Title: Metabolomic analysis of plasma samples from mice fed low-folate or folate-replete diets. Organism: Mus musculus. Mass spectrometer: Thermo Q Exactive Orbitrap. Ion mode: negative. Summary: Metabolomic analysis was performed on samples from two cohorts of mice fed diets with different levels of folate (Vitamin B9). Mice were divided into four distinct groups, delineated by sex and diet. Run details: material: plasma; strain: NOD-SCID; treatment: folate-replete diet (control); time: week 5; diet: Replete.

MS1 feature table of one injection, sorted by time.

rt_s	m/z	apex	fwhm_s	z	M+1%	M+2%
342	283.164	2.0e5	15	-	-	-
342	223.799	1.3e5	147	-	-	-
342	221.801	1.1e5	144	-	-	-
342	194.940	9.9e4	41	-	-	-
342	204.914	6.4e4	64	-	-	-
342	219.940	4.6e4	18	-	-	-
342	392.033	4.4e4	128	-	-	-
342	194.083	4.0e4	19	-	-	-
343	194.869	2.0e5	241	-	-	-
343	444.942	1.4e5	16	1	28	-
343	298.990	1.1e5	6	-	-	-
343	188.940	8.7e4	56	-	-	-
343	355.099	5.2e4	54	-	-	-
343	297.244	5.0e4	11	-	-	-
343	167.054	4.5e4	20	-	-	-
343	148.991	3.8e4	15	-	-	-
343	861.557	3.8e4	91	-	-	-
344	105.936	2.2e5	374	-	-	-
344	289.986	1.2e5	16	-	-	-
344	335.903	1.2e5	45	-	-	-
344	290.983	1.1e5	12	-	-	-
344	71.014	1.1e5	14	-	-	-
344	300.113	7.2e4	15	-	-	-
344	130.083	7.1e4	9	-	-	-
344	242.102	7.1e4	17	-	-	-
344	117.056	6.3e4	16	-	-	-
344	377.143	6.1e4	80	-	-	-
344	261.079	6.0e4	16	-	-	-
344	170.080	5.4e4	20	-	-	-
344	290.030	5.3e4	56	-	-	-
344	392.961	4.8e4	12	-	-	-
344	131.085	4.7e4	22	-	-	-
344	292.958	3.8e4	13	-	-	-
344	228.126	3.6e4	32	-	-	-
345	89.015	1.9e5	12	-	-	-
345	212.835	1.3e5	243	-	-	-
345	89.034	1.3e5	17	-	-	-
345	89.036	9.7e4	9	-	-	-
345	211.009	6.8e4	19	-	-	-
345	177.958	5.6e4	15	-	-	-
346	114.024	1.4e5	9	-	-	-
346	136.101	7.3e4	14	-	-	-
346	262.990	7.0e4	19	-	-	-
346	237.005	6.5e4	18	-	-	-
346	294.766	6.2e4	47	-	-	-
346	223.040	4.3e4	14	-	-	-
348	280.904	1.1e5	212	-	-	-
348	133.032	6.8e4	13	-	-	-
348	134.973	6.4e4	48	-	-	-
348	239.093	5.7e4	7	-	-	-
348	110.025	5.3e4	14	-	-	-
348	172.019	4.8e4	12	-	-	-
348	925.716	4.6e4	14	-	-	-
348	290.991	4.4e4	7	-	-	-
348	193.998	4.1e4	9	-	-	-
349	89.030	1.6e5	17	-	-	-
349	125.900	1.5e5	12	-	-	-
349	365.968	1.1e5	16	-	-	-
349	226.969	8.6e4	15	-	-	-
349	216.831	6.3e4	185	-	-	-
349	297.918	5.5e4	34	-	-	-
349	867.565	3.6e4	45	-	-	-
349	125.025	2.6e4	9	-	-	-
350	298.914	1.4e5	219	-	-	-
350	201.058	1.2e5	13	-	-	-
350	228.932	6.0e4	62	-	-	-
350	112.052	4.8e4	57	-	-	-
350	235.122	4.1e4	32	-	-	-
350	106.041	3.7e4	47	-	-	-
350	170.102	3.0e4	161	-	-	-
350	244.906	2.9e4	21	-	-	-
350	139.077	2.9e4	66	-	-	-
351	197.958	7.1e4	35	-	-	-
351	280.237	4.0e4	107	-	-	-
351	342.136	3.6e4	52	-	-	-
351	822.581	3.6e4	11	-	-	-
351	205.868	3.0e4	28	-	-	-
351	295.229	2.5e4	56	-	-	-
352	243.019	6.3e4	13	-	-	-
352	167.108	5.3e4	7	-	-	-
352	311.170	3.7e4	87	-	-	-
352	185.119	3.5e4	43	-	-	-
352	99.020	3.3e4	25	-	-	-
352	122.073	3.1e4	62	-	-	-
352	172.143	3.0e4	22	-	-	-
353	107.050	3.5e4	28	-	-	-
353	168.059	3.5e4	26	-	-	-
353	118.041	3.0e4	30	-	-	-
353	873.611	2.6e4	26	-	-	-
355	125.900	1.3e5	6	-	-	-
355	89.048	9.7e4	11	-	-	-
355	89.034	4.4e4	8	-	-	-
355	270.102	4.1e4	20	-	-	-
355	122.025	3.6e4	106	-	-	-
355	200.174	2.9e4	119	-	-	-
355	184.098	2.6e4	21	-	-	-
355	269.249	2.6e4	67	-	-	-
355	164.984	2.5e4	27	-	-	-
355	117.092	2.4e4	11	-	-	-
355	221.119	2.2e4	30	-	-	-
356	166.062	3.5e4	26	-	-	-
356	292.768	3.3e4	107	-	-	-
356	436.859	3.0e4	21	-	-	-
356	161.885	2.7e4	12	-	-	-
356	236.174	2.5e4	21	-	-	-
356	895.595	2.4e4	30	-	-	-
356	444.200	2.4e4	8	-	-	-
356	138.942	2.3e4	19	-	-	-
356	153.031	2.1e4	8	-	-	-
357	235.954	1.6e5	13	-	-	-
357	273.077	4.4e4	7	-	-	-
357	356.173	3.5e4	8	-	-	-
357	314.931	2.8e4	9	-	-	-
357	200.105	2.8e4	15	-	-	-
357	166.046	2.6e4	17	-	-	-
358	159.887	4.8e4	11	-	-	-
358	194.046	3.9e4	20	-	-	-
358	868.575	3.0e4	59	-	-	-
359	313.932	1.4e5	13	-	-	-
359	215.065	2.8e4	8	-	-	-
359	315.929	2.2e4	6	-	-	-
361	324.073	4.3e4	19	-	-	-
362	125.900	1.3e5	11	-	-	-
363	334.028	1.1e5	15	-	-	-
363	206.951	2.5e4	19	-	-	-
363	284.025	2.1e4	19	-	-	-
365	248.061	6.5e4	17	-	-	-
365	303.234	4.5e4	183	-	-	-
365	235.040	3.4e4	19	-	-	-
365	422.026	2.7e4	19	-	-	-
365	130.082	2.3e4	12	-	-	-
367	219.078	4.8e4	20	-	-	-
367	130.092	3.8e4	13	-	-	-
368	283.165	6.8e4	12	-	-	-
368	311.071	6.4e4	13	-	-	-
368	130.083	3.9e4	15	-	-	-
368	130.093	3.5e4	17	-	-	-
368	290.182	3.3e4	12	-	-	-
368	181.037	3.2e4	14	-	-	-
368	277.932	2.4e4	33	-	-	-
368	240.144	2.3e4	19	-	-	-
368	180.067	2.3e4	19	-	-	-
368	131.085	2.2e4	14	-	-	-
369	527.003	4.3e4	12	-	-	-
369	130.084	3.1e4	10	-	-	-
369	456.118	2.7e4	11	-	-	-
369	448.029	2.5e4	12	-	-	-
369	397.866	2.5e4	13	-	-	-
369	395.021	2.5e4	8	-	-	-
369	395.870	2.2e4	20	-	-	-
370	449.026	9.4e4	15	1	21	-
370	329.049	4.4e4	15	-	-	-
370	178.073	3.7e4	14	-	-	-
370	157.014	3.4e4	14	-	-	-
371	289.056	1.8e5	17	1	11	-
371	169.018	5.6e4	13	-	-	-
371	225.089	2.7e4	13	-	-	-
371	137.098	2.2e4	27	-	-	-
371	742.542	2.1e4	11	-	-	-
372	116.072	1.2e5	17	-	-	-
372	343.065	8.4e4	18	-	-	-
372	116.036	7.0e4	19	-	-	-
372	478.162	6.9e4	17	-	-	-
372	173.010	5.6e4	26	-	-	-
372	217.084	4.9e4	17	-	-	-
372	857.526	3.6e4	102	-	-	-
372	206.972	3.0e4	15	-	-	-
374	125.900	1.2e5	10	-	-	-
374	230.115	3.8e4	19	-	-	-
374	136.041	2.6e4	37	-	-	-
374	211.135	2.2e4	42	-	-	-
375	269.079	3.4e4	14	-	-	-
375	301.121	2.9e4	5	-	-	-
375	166.047	2.8e4	7	-	-	-
375	78.967	2.3e4	18	-	-	-
375	293.892	2.2e4	12	-	-	-
376	268.071	3.3e4	21	-	-	-
376	110.073	2.1e4	11	-	-	-
377	94.982	6.2e4	8	-	-	-
377	396.117	3.3e4	6	-	-	-
377	359.133	3.2e4	27	-	-	-
377	861.557	3.1e4	53	-	-	-
377	153.067	2.4e4	37	-	-	-
377	97.030	2.3e4	27	-	-	-
378	119.035	1.5e5	14	-	-	-
378	126.905	8.7e4	14	-	-	-
378	203.071	6.2e4	19	-	-	-
378	224.804	4.6e4	11	-	-	-
378	493.146	4.1e4	12	-	-	-
378	399.987	3.8e4	25	-	-	-
378	380.979	3.6e4	17	-	-	-
378	300.987	3.0e4	13	-	-	-
378	223.009	2.3e4	12	-	-	-
378	421.010	2.2e4	13	-	-	-
380	150.018	9.4e4	15	-	-	-
380	299.069	7.7e4	13	-	-	-
380	303.998	6.8e4	20	-	-	-
380	215.838	6.1e4	12	-	-	-
380	190.010	3.5e4	14	-	-	-
380	128.072	3.1e4	51	-	-	-
